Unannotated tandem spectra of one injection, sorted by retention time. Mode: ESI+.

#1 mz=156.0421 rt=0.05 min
72.938 44
74.097 18
74.938 2
90.948 14
98.064 2
108.959 3
113.964 60
114.966 5
115.964 14
130.063 11
131.974 36
132.959 3
132.976 3
133.976 4
156.042 100

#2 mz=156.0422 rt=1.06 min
69.942 2
72.938 47
74.097 20
74.938 6
75.021 2
76.915 2
90.948 16
108.959 5
113.964 60
113.998 2
114.966 5
115.964 13
130.063 10
131.975 42
132.976 4
133.975 4
156.042 100

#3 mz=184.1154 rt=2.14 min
61.011 15
62.991 5
75.027 10
77.006 17
79.022 41
81.001 7
81.071 58
84.960 12
85.102 4
93.037 43
95.016 100
102.970 4
113.027 7
143.088 5
161.099 91
162.007 5
179.110 6
184.116 10

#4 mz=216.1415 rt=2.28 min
77.915 3
80.091 2
80.948 7
92.053 17
96.069 3
100.898 4
122.064 4
133.927 4
151.938 14
157.026 5
176.147 13
216.142 100

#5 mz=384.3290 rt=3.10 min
92.053 11
127.159 5
287.821 6
384.329 100

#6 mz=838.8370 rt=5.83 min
53.009 3
90.977 41
156.997 5
158.964 51
193.239 4
201.235 5
226.952 100
264.200 4
362.926 18
375.937 5
430.915 11
699.915 5
777.650 6

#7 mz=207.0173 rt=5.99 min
80.948 2
115.964 100
116.973 5
133.975 44
148.087 2
156.991 5
165.114 4
165.991 8
184.002 15

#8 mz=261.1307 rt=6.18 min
84.960 14
87.121 6
108.907 7
228.888 7
256.884 13
261.131 100

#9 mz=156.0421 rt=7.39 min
72.938 47
73.938 2
74.097 17
74.938 4
90.948 19
108.959 5
113.964 75
114.949 3
114.966 7
115.964 21
129.932 3
130.063 14
131.974 42
132.976 4
133.974 7
156.042 100

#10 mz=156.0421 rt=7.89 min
72.938 42
73.938 4
74.097 16
74.938 5
90.948 16
92.948 2
94.092 2
108.958 4
113.964 59
114.965 4
115.965 14
130.063 14
131.974 36
132.958 3
132.976 5
133.975 5
156.042 100

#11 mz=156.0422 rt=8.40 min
50.953 2
72.938 42
73.938 4
74.097 18
74.938 4
84.996 2
90.948 21
94.015 2
108.959 5
113.964 57
114.965 5
115.964 14
130.063 9
131.974 33
132.975 3
133.975 6
156.042 100

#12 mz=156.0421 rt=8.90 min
51.015 2
72.938 35
73.938 4
74.097 16
74.938 5
90.948 13
96.969 2
103.020 2
108.958 4
112.028 3
113.964 47
114.966 3
115.964 13
130.063 13
131.974 28
132.977 3
133.974 4
156.042 100

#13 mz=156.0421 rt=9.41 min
56.966 2
72.938 39
73.938 4
74.097 12
74.938 4
90.948 16
108.958 3
113.964 46
114.966 4
115.964 9
130.063 12
131.974 23
132.975 3
133.975 6
148.075 2
156.042 100

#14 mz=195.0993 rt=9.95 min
58.066 35
72.938 11
76.885 4
84.960 5
107.049 6
113.964 54
120.051 4
131.974 44
135.044 100
136.047 24
195.100 31

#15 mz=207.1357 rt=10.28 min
68.879 5
77.886 5
84.960 30
108.874 5
115.964 55
122.901 5
125.986 6
133.975 17
143.997 12
165.091 6
165.114 8
177.231 6
205.035 6
207.136 100

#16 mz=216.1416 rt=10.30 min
56.958 4
65.964 4
66.059 5
80.949 5
92.053 13
133.065 5
133.927 8
151.938 23
176.147 14
209.147 5
216.141 100

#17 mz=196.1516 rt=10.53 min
72.938 21
81.071 3
90.948 6
91.058 20
105.074 4
107.053 4
113.964 100
114.965 3
131.974 76
149.985 4
154.990 8
173.001 6
173.136 9

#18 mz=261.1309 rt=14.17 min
84.960 9
142.057 9
228.889 12
256.887 14
261.131 100

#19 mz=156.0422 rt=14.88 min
72.938 63
73.938 5
74.097 16
74.938 7
90.948 25
91.949 3
92.949 2
108.959 6
113.964 96
114.948 3
114.967 10
115.964 17
130.063 13
131.974 65
132.959 5
132.976 9
133.975 9
156.042 100

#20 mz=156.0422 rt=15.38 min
53.013 2
72.938 45
73.938 2
74.097 16
74.938 4
90.948 15
91.949 2
92.949 3
108.958 3
113.964 63
114.965 5
115.965 15
130.063 8
131.975 36
132.959 3
132.976 5
133.975 6
156.042 100

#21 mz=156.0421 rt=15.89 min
60.981 2
63.040 2
71.881 2
72.938 46
73.938 3
74.097 19
74.938 4
90.948 19
103.883 3
108.958 5
113.964 67
114.966 6
115.964 17
130.063 10
131.974 34
132.977 4
133.975 7
156.042 100

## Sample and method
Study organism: Rattus norvegicus
Instrument: Q Exactive
Method: wash method
Title: ONR Primary - Stool and Plasma
